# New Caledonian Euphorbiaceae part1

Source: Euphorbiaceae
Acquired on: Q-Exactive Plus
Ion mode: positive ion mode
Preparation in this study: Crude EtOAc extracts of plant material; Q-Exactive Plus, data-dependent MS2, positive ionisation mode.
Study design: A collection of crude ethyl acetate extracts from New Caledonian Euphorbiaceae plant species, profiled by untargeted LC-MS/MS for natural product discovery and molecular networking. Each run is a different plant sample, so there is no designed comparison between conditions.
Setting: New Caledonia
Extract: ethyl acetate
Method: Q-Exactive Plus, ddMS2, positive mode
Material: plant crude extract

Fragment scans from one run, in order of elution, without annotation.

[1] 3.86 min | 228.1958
55.0548   19.8
67.0548   33.8
69.0703   24.5
81.0703   42.4
83.0859   44.7
93.0702   14.1
95.0858   100.0
97.1014   25.2
109.1012   64.0
175.1477   22.6

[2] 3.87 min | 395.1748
98.0967   100.0
182.1539   16.1
311.1172   47.6
312.1191   2.1

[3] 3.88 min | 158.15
55.9351   45.3
97.0079   24.4
102.0916   46.5
106.9921   66.3
117.9596   18.0
125.0025   79.6
128.9507   52.4
135.9452   28.1
146.9611   18.1
158.1537   100.0

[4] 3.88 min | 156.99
57.0705   7.2
74.9380   32.2
92.9484   9.9
97.0079   15.7
102.0916   24.7
106.9921   39.9
115.9641   100.0
125.0025   50.1
126.9553   6.8
133.9745   20.2

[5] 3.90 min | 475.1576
65.0511   0.9
94.9790   0.9
111.0487   0.9
114.0914   1.0
182.0715   0.9
475.1571   100.0

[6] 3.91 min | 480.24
173.0596   8.4
200.0703   12.0
201.0544   8.1
218.0809   100.0
219.0846   8.5
269.0794   4.9
281.0808   17.7
321.1111   5.7
323.0913   12.2
407.1864   4.7

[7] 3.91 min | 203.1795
81.0703   27.4
95.0859   60.8
105.0701   34.6
107.0858   32.9
109.1014   50.2
119.0856   58.4
121.1013   23.9
133.1011   34.4
147.1167   63.1
203.1793   100.0

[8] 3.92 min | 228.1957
55.0549   17.7
67.0548   31.6
69.0704   20.3
81.0704   40.9
83.0859   41.9
95.0858   100.0
97.1014   25.8
109.1013   53.4
133.1008   13.7
175.1479   19.0

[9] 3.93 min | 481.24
173.0594   9.6
200.0703   11.0
201.0544   7.4
218.0810   100.0
219.0842   19.6
281.0804   17.1
282.0842   5.0
295.0955   4.4
323.0912   11.1
324.0938   3.8

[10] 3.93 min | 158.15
55.9350   54.6
97.0078   33.1
102.0915   39.9
106.9921   87.3
117.9595   21.0
125.0025   100.0
128.9507   67.7
135.9452   32.5
146.9612   21.5
158.1537   87.2

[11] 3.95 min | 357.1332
147.0441   11.5
165.0179   61.7
183.0286   26.1
199.0243   12.0
219.0650   100.0
227.1755   9.6
237.0761   36.7
285.0756   37.1
339.1226   9.6
357.1332   36.9

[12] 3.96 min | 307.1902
67.0547   15.6
81.0703   29.3
83.0860   18.0
93.0704   15.0
95.0857   16.0
107.0859   14.2
121.0648   23.9
123.0442   14.4
261.1845   15.8
289.1794   100.0

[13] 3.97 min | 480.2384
69.0702   5.0
109.1010   3.4
173.0599   9.5
200.0706   12.8
201.0544   5.2
218.0809   100.0
219.0843   6.1
281.0800   16.1
321.1115   3.6
323.0919   10.5

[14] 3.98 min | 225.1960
55.0547   3.7
61.0402   10.7
83.0858   12.9
100.1123   84.3
101.1154   3.1
143.1177   20.1
192.9105   2.5
220.9067   2.3
225.1957   100.0

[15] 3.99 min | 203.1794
81.0702   31.7
95.0858   53.9
105.0699   28.5
107.0857   33.6
109.1013   35.0
119.0855   31.0
133.1010   31.4
147.1166   55.5
161.1318   23.2
203.1792   100.0

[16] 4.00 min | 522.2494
213.0546   20.3
230.0809   51.6
286.1433   73.2
293.0805   28.7
311.0545   10.9
335.0901   26.0
389.1381   18.0
431.1485   27.6
449.1590   100.0
450.1591   10.2

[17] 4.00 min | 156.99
53.9397   5.3
74.9380   30.3
78.9974   7.2
92.9484   9.3
97.0079   16.1
106.9921   34.4
115.9641   100.0
125.0025   42.1
126.9554   7.2
133.9745   20.4

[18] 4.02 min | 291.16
55.0549   35.8
79.0547   36.5
81.0703   59.2
107.0858   38.3
117.0700   32.8
119.0856   70.2
135.0804   68.2
145.1011   46.6
147.0803   56.2
151.0388   100.0

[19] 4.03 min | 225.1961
61.0402   10.1
81.0703   2.4
83.0858   11.7
100.1123   76.0
143.1180   20.4
156.9754   7.8
165.0544   2.3
192.9118   3.3
220.9055   2.9
225.1960   100.0

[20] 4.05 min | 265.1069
81.0704   22.6
85.0652   23.8
123.0442   48.9
151.0389   100.0
175.0753   49.5
201.0906   40.1
203.0701   47.1
229.0859   16.5
247.0964   24.1
265.1069   19.4

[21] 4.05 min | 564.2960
163.0393   3.7
212.0703   5.5
213.0544   7.0
230.0807   20.3
284.1274   13.6
302.1385   100.0
303.1423   9.8
335.0914   5.2
457.2014   4.0
475.2095   4.8

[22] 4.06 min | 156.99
74.9380   30.3
78.9975   5.8
92.9484   10.1
97.0079   13.2
106.9921   32.5
110.0715   4.7
115.9642   100.0
125.0025   42.8
126.9554   6.3
133.9745   18.1

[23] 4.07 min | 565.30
212.0703   8.8
213.0541   7.1
230.0808   20.6
231.0838   5.8
266.1171   4.9
284.1275   14.6
285.1304   2.5
302.1382   100.0
303.1417   26.6
335.0914   2.4

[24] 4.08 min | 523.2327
107.0856   7.3
121.0283   91.7
195.0288   15.3
207.0284   13.9
263.0915   15.0
281.0450   7.9
299.0546   100.0
311.0544   16.4
327.0491   27.8
365.1034   7.8

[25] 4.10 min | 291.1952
55.0549   29.4
57.0341   37.3
67.0548   35.6
81.0703   51.0
119.0856   48.5
131.0854   30.4
135.0804   37.5
145.1010   31.4
147.0802   41.3
151.0388   100.0

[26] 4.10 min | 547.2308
255.0639   21.6
319.0570   52.7
371.1248   19.2
375.1195   100.0
376.1241   12.3
387.1194   12.4
389.1360   10.8
417.1248   19.7
515.2034   43.9
516.2062   9.8

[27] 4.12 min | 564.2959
213.0550   5.7
230.0811   16.5
239.1060   14.9
284.1281   49.0
302.1382   100.0
347.1276   52.3
361.1419   15.6
371.1251   7.2
389.1387   35.8
469.2400   7.9

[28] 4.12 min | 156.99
53.9398   4.7
74.9380   33.8
78.9974   5.8
92.9484   10.8
97.0079   14.6
106.9921   32.7
115.9642   100.0
125.0025   45.1
126.9554   5.5
133.9745   20.0

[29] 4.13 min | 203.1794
81.0703   21.0
95.0858   53.9
105.0701   18.1
107.0857   31.4
109.1014   37.4
119.0856   15.7
121.1012   22.4
133.1011   23.4
147.1166   45.6
203.1792   100.0

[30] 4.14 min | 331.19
64.0396   14.5
64.0433   14.4
121.0284   8.8
285.8518   11.0
300.0863   100.0
301.0895   87.9
302.0915   4.9
315.1105   8.2
316.1121   11.3
331.1854   4.2

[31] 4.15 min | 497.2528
109.1014   37.9
125.0964   41.2
143.1066   43.2
189.0912   36.2
269.0806   33.3
323.1277   57.3
375.1585   33.0
407.1845   100.0
461.2325   36.2
463.2106   31.9

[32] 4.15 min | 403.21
169.0475   3.2
240.2324   8.4
292.1637   6.8
327.0844   5.3
355.0813   6.0
373.0915   100.0
374.0951   10.5
375.2140   10.9
388.1154   8.6
403.2079   44.5

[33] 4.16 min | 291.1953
55.0549   13.0
69.0704   14.7
81.0703   23.5
83.0859   12.8
95.0857   14.0
109.1015   12.3
119.0857   18.6
123.0441   19.3
147.0806   14.2
151.0388   100.0

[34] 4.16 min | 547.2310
255.0629   18.1
285.0743   6.2
319.0578   49.4
371.1230   12.1
375.1198   100.0
376.1225   5.4
387.1179   9.5
417.1289   5.7
515.2034   45.3
516.2067   4.9

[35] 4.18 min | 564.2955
212.0700   5.9
213.0546   5.8
230.0809   15.4
266.1169   2.4
284.1275   15.2
302.1383   100.0
303.1412   5.8
335.0912   4.8
347.1273   4.4
475.2094   4.8

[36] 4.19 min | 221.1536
81.0703   67.0
93.0702   100.0
95.0495   61.5
95.0859   47.0
107.0856   97.3
133.1011   46.5
161.1324   55.5
174.9846   47.5
203.1788   54.2
221.1537   80.9

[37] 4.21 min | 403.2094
113.0211   3.9
113.9644   3.3
169.0468   17.9
183.0623   4.1
226.1174   3.1
240.2322   2.8
322.1394   22.1
373.0913   20.6
375.2136   10.2
403.2088   100.0

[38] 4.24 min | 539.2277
107.0859   4.0
109.1012   3.7
121.0283   27.3
123.1161   6.5
299.0544   55.4
300.0594   8.0
311.0542   100.0
312.0583   12.0
365.1032   4.2
367.1171   3.3

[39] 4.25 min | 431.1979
119.0605   2.5
195.0909   8.9
220.0866   100.0
221.0893   5.6
237.1131   21.5
313.1443   43.7
314.1477   5.1
431.1973   73.4

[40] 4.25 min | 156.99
72.9376   4.4
74.9380   30.8
78.9975   5.3
92.9484   10.6
97.0079   11.8
106.9922   31.0
115.9642   100.0
125.0025   43.0
126.9553   5.0
133.9746   20.9

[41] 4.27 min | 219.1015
129.0699   13.0
131.0854   26.7
141.0697   16.1
157.0646   18.6
159.0803   27.3
169.0644   13.2
174.0674   47.2
189.0908   100.0
201.0908   40.9
219.1013   38.8

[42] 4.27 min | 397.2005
69.0704   32.3
123.0441   26.5
147.0439   33.9
211.0750   57.6
212.0786   13.8
229.0858   14.0
239.0699   68.9
240.0734   20.8
257.0805   100.0
258.0840   26.9

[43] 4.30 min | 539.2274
121.0284   25.7
189.0184   11.6
207.0292   7.9
299.0551   11.2
311.0547   100.0
312.0593   7.5
327.0497   7.1
341.0652   4.3
367.1174   5.3
381.0971   4.1

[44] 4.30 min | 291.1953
55.0549   15.8
81.0704   26.3
83.0860   17.7
95.0859   19.5
109.1013   22.6
119.0856   17.4
123.0441   23.4
135.0803   18.7
151.0388   100.0
233.1537   18.3

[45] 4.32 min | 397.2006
69.0705   38.6
98.0966   21.0
109.1015   15.7
121.1012   23.8
123.0440   20.0
147.0439   24.3
211.0752   48.1
239.0699   65.1
257.0807   100.0
295.0956   16.2

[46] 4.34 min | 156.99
74.9380   31.6
78.9975   5.2
92.9484   11.3
97.0079   11.8
106.9921   27.5
113.9637   4.5
115.9642   100.0
125.0025   38.1
126.9554   5.0
133.9745   19.4

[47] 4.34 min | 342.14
107.0494   3.1
147.0437   3.4
165.0181   100.0
166.0214   15.5
183.0287   42.1
184.0319   6.4
191.0338   3.6
240.2319   4.9
285.0753   14.4
286.0786   5.7

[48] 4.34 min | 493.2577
121.0648   22.7
123.1166   4.8
177.0178   17.8
195.0287   51.0
233.0805   59.4
234.0827   4.6
251.0908   11.1
297.0754   100.0
298.0792   10.2
353.1382   8.5

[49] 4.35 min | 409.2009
69.0704   27.0
137.0599   26.1
213.0912   26.2
225.0910   28.5
239.0709   23.5
241.0857   42.2
253.0863   44.2
269.0807   100.0
271.0963   28.0
309.1118   22.3

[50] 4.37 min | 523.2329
69.0704   44.1
109.1014   32.0
153.0179   31.2
165.0181   50.6
167.0336   34.1
315.0494   86.6
327.0497   100.0
329.0651   46.6
381.0961   27.4
383.1119   58.5

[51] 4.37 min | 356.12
299.0546   100.0
300.0580   30.5
356.1207   4.3

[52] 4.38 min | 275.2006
91.0545   40.7
95.0859   40.9
105.0701   72.4
107.0856   48.7
119.0856   78.6
133.1010   97.1
147.1167   93.8
159.1165   47.4
173.1322   42.6
275.2003   100.0

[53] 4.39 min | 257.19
121.1012   100.0
135.0803   25.7
145.1011   31.0
157.1006   41.2
159.1166   34.7
173.1323   58.0
183.1165   29.7
196.0207   25.1
199.1483   68.2
257.1895   88.5

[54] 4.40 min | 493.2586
121.0649   22.5
123.1167   4.8
177.0180   14.1
195.0288   55.0
233.0806   60.0
234.0838   5.2
251.0910   12.9
297.0755   100.0
298.0790   10.7
353.1379   8.7

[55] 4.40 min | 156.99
74.9380   31.1
78.9975   3.9
92.9484   9.9
97.0079   11.3
106.9921   27.9
110.0714   3.9
115.9642   100.0
125.0025   37.1
126.9553   4.9
133.9746   19.4

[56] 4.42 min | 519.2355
114.0915   11.1
121.0288   3.2
346.1172   66.3
347.1241   18.1
377.1373   4.2
431.1450   8.5
443.1451   14.2
486.1993   8.8
487.2085   100.0
488.2121   15.6

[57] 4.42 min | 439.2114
137.0596   23.6
149.0595   24.1
223.0749   20.5
269.0804   100.0
281.0810   25.2
299.0547   63.3
309.1118   82.8
347.1274   78.7
365.1377   91.5
383.1487   65.9

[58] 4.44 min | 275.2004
81.0703   42.1
93.0704   52.0
105.0701   71.4
119.0856   89.4
133.1011   100.0
145.1009   46.9
147.1167   67.9
159.1166   57.9
173.1323   72.2
275.2001   90.1

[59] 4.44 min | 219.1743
81.0703   1.0
121.1013   1.9
134.9560   2.1
145.1006   1.7
159.1166   1.9
161.1324   2.4
192.9626   1.0
203.1429   23.9
204.1467   1.9
219.1742   100.0

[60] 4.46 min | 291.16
67.0547   23.6
69.0703   29.0
81.0704   29.0
95.0858   70.8
109.1013   100.0
123.0442   23.0
151.0386   56.2
167.0338   57.1
177.0538   38.4
273.1471   31.3
